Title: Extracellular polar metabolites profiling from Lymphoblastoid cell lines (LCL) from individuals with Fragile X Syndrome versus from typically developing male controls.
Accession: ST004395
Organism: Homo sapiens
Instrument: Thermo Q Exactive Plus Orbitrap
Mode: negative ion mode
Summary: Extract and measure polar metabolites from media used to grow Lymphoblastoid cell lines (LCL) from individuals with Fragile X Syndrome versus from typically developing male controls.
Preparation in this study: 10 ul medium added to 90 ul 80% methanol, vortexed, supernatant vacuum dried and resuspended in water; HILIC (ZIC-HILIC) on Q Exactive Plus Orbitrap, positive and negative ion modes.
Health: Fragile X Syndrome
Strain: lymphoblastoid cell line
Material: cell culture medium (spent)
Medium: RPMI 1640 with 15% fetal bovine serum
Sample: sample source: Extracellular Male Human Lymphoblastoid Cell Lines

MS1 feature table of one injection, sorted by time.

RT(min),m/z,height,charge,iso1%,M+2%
5.48,189.041,7.1e4,-,-,-
5.48,245.079,6.7e4,-,-,-
5.48,236.079,6.2e4,-,-,-
5.48,221.068,5.8e4,-,-,-
5.48,343.100,4.7e4,-,-,-
5.48,228.052,4.5e4,-,-,-
5.50,87.044,1.1e5,-,-,-
5.50,275.996,7.7e4,-,-,-
5.50,132.093,7.0e4,-,-,-
5.50,130.134,6.0e4,-,-,-
5.50,178.050,5.9e4,-,-,-
5.50,245.111,4.3e4,-,-,-
5.52,342.097,4.5e5,2,38,-
5.52,131.083,1.3e5,-,-,-
5.52,185.154,1.1e5,-,-,-
5.52,143.070,1.1e5,-,-,-
5.52,364.038,8.6e4,-,-,-
5.52,289.102,8.4e4,1,13,-
5.52,449.016,5.9e4,-,-,-
5.52,312.938,5.8e4,-,-,-
5.52,225.078,4.9e4,-,-,-
5.52,308.999,4.7e4,-,-,-
5.52,400.027,4.5e4,-,-,-
5.53,334.095,6.6e4,-,-,-
5.55,217.083,3.4e5,-,-,-
5.55,176.071,9.6e4,-,-,-
5.55,184.960,8.4e4,-,-,-
5.55,241.072,8.2e4,-,-,-
5.55,271.131,4.6e4,-,-,-
5.57,195.905,1.6e5,-,-,-
5.57,180.988,1.5e5,-,-,-
5.57,238.870,8.3e4,-,-,-
5.57,327.180,6.4e4,-,-,-
5.57,320.100,6.2e4,-,-,-
5.57,224.057,5.8e4,-,-,-
5.57,228.126,5.8e4,-,-,-
5.57,229.134,5.7e4,-,-,-
5.57,281.064,5.4e4,-,-,-
5.57,276.100,5.3e4,-,-,-
5.57,298.156,5.1e4,-,-,-
5.57,309.110,4.8e4,-,-,-
5.57,295.106,4.6e4,-,-,-
5.57,316.890,4.5e4,-,-,-
5.58,227.951,4.8e4,-,-,-
5.60,158.046,3.5e5,-,-,-
5.60,184.062,3.2e5,-,-,-
5.60,161.046,3.2e5,-,-,-
5.60,120.019,2.9e5,-,-,-
5.60,135.055,2.6e5,-,-,-
5.60,75.007,2.6e5,-,-,-
5.60,185.082,2.5e5,-,-,-
5.60,161.082,2.2e5,-,-,-
5.60,151.061,2.1e5,-,-,-
5.60,88.039,2.1e5,-,-,-
5.60,170.046,1.9e5,-,-,-
5.60,339.123,1.8e5,-,-,-
5.60,119.060,1.8e5,-,-,-
5.60,226.830,1.5e5,-,-,-
5.60,203.093,1.5e5,-,-,-
5.60,155.035,1.4e5,-,-,-
5.60,200.057,1.4e5,-,-,-
5.60,205.072,1.3e5,-,-,-
5.60,158.035,1.3e5,-,-,-
5.60,201.089,1.0e5,-,-,-
5.60,177.041,1.0e5,-,-,-
5.60,185.046,9.4e4,-,-,-
5.60,243.955,9.4e4,-,-,-
5.60,431.088,7.6e4,-,-,-
5.60,339.095,7.1e4,-,-,-
5.60,286.106,6.4e4,-,-,-
5.60,254.068,6.2e4,-,-,-
5.60,238.127,5.9e4,-,-,-
5.60,283.095,5.8e4,-,-,-
5.60,221.057,5.7e4,-,-,-
5.60,250.092,4.8e4,-,-,-
5.60,259.095,4.7e4,-,-,-
5.60,227.948,7.9e4,-,-,-
5.62,121.040,4.3e5,-,-,-
5.62,144.056,3.6e5,-,-,-
5.62,96.055,3.3e5,-,-,-
5.62,116.024,3.2e5,-,-,-
5.62,76.003,3.1e5,-,-,-
5.62,114.018,3.0e5,-,-,-
5.62,146.035,2.7e5,-,-,-
5.62,126.019,2.6e5,-,-,-
5.62,164.046,2.5e5,-,-,-
5.62,74.023,2.5e5,-,-,-
5.62,183.970,2.4e5,-,-,-
5.62,146.054,2.2e5,-,-,-
5.62,135.030,2.1e5,-,-,-
5.62,147.030,1.8e5,-,-,-
5.62,99.924,1.7e5,-,-,-
5.62,94.028,1.4e5,-,-,-
5.62,112.984,1.4e5,-,-,-
5.62,112.039,1.3e5,-,-,-
5.62,280.095,7.2e4,-,-,-
5.62,236.094,5.6e4,-,-,-
5.62,242.079,4.9e4,-,-,-
5.64,408.090,2.3e5,1,33,10
5.64,129.091,2.1e5,-,-,-
